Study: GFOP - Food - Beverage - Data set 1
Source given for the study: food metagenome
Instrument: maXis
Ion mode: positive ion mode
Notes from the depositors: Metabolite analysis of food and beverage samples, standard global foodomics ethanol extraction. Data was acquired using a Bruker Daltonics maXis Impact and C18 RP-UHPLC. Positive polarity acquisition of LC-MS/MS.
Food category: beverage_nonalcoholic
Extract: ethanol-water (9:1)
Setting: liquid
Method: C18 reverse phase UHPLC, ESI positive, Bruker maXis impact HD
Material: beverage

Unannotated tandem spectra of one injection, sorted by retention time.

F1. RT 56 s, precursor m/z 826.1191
188.0703 <25%>, 189.0743 <4%>, 203.0524 <23%>, 205.0968 <16%>, 622.0289 <100%>, 623.0330 <14%>, 644.0095 <7%>

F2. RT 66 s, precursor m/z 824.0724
203.0521 <100%>, 204.0537 <6%>, 205.0686 <12%>, 622.0309 <4%>, 644.0083 <45%>, 645.0133 <9%>

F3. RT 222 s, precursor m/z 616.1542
289.0714 <36%>, 331.1019 <66%>, 393.9712 <24%>, 413.9760 <30%>, 415.9701 <30%>, 453.1747 <100%>, 483.1064 <29%>, 540.0049 <99%>, 558.0125 <24%>

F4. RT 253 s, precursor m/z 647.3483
245.1154 <11%>, 271.0609 <100%>, 272.0622 <12%>, 296.1902 <5%>, 298.1387 <4%>, 316.1538 <3%>, 644.0122 <5%>

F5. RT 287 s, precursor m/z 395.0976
119.0502 <10%>, 120.0600 <4%>, 137.0578 <4%>, 147.0453 <100%>, 148.0469 <16%>, 220.9944 <4%>

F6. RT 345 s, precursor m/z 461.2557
137.0600 <100%>, 138.0630 <13%>, 194.0586 <16%>, 214.0753 <11%>, 233.0482 <23%>, 235.0966 <3%>, 244.1010 <5%>, 251.0592 <54%>, 252.0607 <7%>, 264.1178 <12%>, 269.0702 <69%>, 270.0713 <9%>, 287.0792 <10%>, 314.1626 <12%>, 314.6659 <9%>, 317.1687 <8%>, 351.1525 <4%>, 387.1249 <5%>

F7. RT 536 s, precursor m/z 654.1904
494.1566 <14%>, 495.1567 <6%>, 496.1553 <6%>, 520.1328 <6%>, 521.1390 <6%>, 522.1392 <5%>, 524.1440 <3%>, 594.1682 <100%>, 595.1713 <42%>, 596.1667 <54%>, 597.1700 <17%>, 654.1855 <5%>

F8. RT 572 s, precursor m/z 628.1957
223.0652 <66%>, 225.0421 <30%>, 226.0431 <10%>, 281.0499 <13%>, 285.0104 <43%>, 286.0093 <11%>, 297.0836 <11%>, 299.0621 <61%>, 300.0633 <19%>, 301.0602 <10%>, 355.0710 <100%>, 356.0714 <33%>, 357.0696 <20%>, 359.0281 <24%>, 360.0341 <14%>, 361.0247 <12%>, 371.1050 <19%>, 429.0895 <16%>

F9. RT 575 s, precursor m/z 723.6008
723.6013 <100%>

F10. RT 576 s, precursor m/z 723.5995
723.5159 <3%>, 723.5999 <100%>

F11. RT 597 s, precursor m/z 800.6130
95.0856 <6%>, 146.9801 <7%>, 184.0734 <59%>, 245.2276 <5%>, 263.2441 <7%>, 306.2757 <8%>, 599.4971 <8%>, 659.5963 <100%>, 660.5966 <60%>, 661.6019 <15%>, 745.4823 <7%>, 746.4653 <6%>

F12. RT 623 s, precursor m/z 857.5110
203.0533 <3%>, 283.0191 <100%>, 284.0204 <9%>, 285.0249 <4%>, 575.5030 <19%>, 576.5048 <8%>, 597.4831 <7%>, 857.5136 <39%>

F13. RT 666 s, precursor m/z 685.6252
105.0712 <12%>, 122.0965 <3%>, 131.0846 <5%>, 355.3010 <9%>, 384.3256 <58%>, 385.3294 <15%>, 386.3413 <100%>, 387.3461 <28%>, 401.3537 <24%>, 402.3540 <6%>, 403.3666 <22%>, 404.3748 <6%>, 667.6127 <18%>, 668.6166 <7%>

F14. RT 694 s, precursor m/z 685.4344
685.4351 <100%>

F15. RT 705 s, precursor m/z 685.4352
685.4359 <100%>

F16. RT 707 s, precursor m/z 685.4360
685.4357 <100%>

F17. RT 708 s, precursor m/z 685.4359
685.4359 <100%>

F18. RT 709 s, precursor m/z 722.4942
495.2655 <9%>, 496.2713 <4%>, 551.3297 <11%>, 552.3314 <4%>, 607.3888 <11%>, 608.3946 <3%>, 663.4549 <6%>, 664.4598 <3%>, 685.4365 <100%>, 686.4384 <28%>

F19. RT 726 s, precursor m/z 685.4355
90.9781 <5%>, 615.4944 <42%>, 616.5017 <18%>, 617.4984 <4%>, 685.4343 <100%>

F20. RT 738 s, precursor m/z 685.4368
216.0021 <3%>, 683.4306 <3%>, 685.4359 <100%>

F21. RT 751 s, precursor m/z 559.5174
173.9912 <4%>, 559.5178 <100%>

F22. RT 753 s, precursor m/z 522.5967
298.3478 <5%>, 522.5982 <100%>

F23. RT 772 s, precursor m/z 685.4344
215.9995 <3%>, 683.4358 <3%>, 685.4371 <100%>
